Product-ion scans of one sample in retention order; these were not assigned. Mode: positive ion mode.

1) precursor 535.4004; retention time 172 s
535.3973	100
526.8839	22
475.3022	9
133.0874	5
527.3884	5
419.2263	3
462.3932	3
414.7625	3
440.1234	3
518.3306	3

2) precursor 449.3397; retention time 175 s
449.3363	100
59.0624	45
171.1484	3
376.3210	1
355.2091	1
403.3440	1
366.1897	1
135.1141	1
123.1131	1
431.3385	1

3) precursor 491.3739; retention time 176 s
491.3694	100
474.3099	55
362.1899	34
482.8571	23
418.2470	22
456.3400	12
306.1189	6
221.1379	5
250.0627	4
133.0902	4

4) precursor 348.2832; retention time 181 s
313.2746	100
331.0022	57
331.2784	55
281.2493	39
239.2352	32
98.9842	23
331.3192	17
174.9934	16
113.0638	15
313.2004	12

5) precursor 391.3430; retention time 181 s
149.0223	100
167.0328	12
391.3430	8
279.1581	8
71.0875	3
113.1321	2
261.1486	2
121.0274	2
57.0723	2

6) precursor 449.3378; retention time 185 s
449.3377	100
367.2805	48
59.0629	35
389.2645	12
104.9915	4
315.2275	3
389.3346	2
375.2359	1
315.2380	1
137.0202	1

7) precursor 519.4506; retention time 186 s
475.3755	100
519.4486	54
382.3031	39
502.3998	22
159.0648	18
442.3241	16
491.3659	7
502.3451	6
381.3039	6
59.0639	6

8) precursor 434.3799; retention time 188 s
399.3223	100
417.3567	70
167.0910	6
381.3170	5
374.2898	3
111.1174	3
353.3203	2
131.0709	2
75.0441	2
416.3869	2

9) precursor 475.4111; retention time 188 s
363.1687	100
59.0635	70
440.3535	70
419.2390	63
307.1100	60
434.1907	57
363.1966	45
251.0472	44
440.3707	40
419.2566	37

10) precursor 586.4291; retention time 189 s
586.4261	100
302.3030	49
439.3409	39
411.3155	13
327.1764	11
299.1458	10
453.3660	8
313.1617	8
569.4359	6
313.2729	5

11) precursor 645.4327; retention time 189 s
301.1409	100
367.2814	11
301.0802	2
585.3857	2
610.4352	2

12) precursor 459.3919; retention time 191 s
59.0626	100
301.1357	77
442.3505	73
339.2000	52
256.2697	30
424.3995	26
399.3199	25
423.3673	20
410.3682	19
378.2918	18

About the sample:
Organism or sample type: Mus musculus
Sample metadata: method: QTOF positive mode; treatment: adipocyte conditioned medium, BSA; genotype: wild type; material: macrophages
Dataset: Metabolomics Workbench ST000684 - GNPS - Effect of fatty acids on macrophage (wild type versus knockout) lipid levels
MassIVE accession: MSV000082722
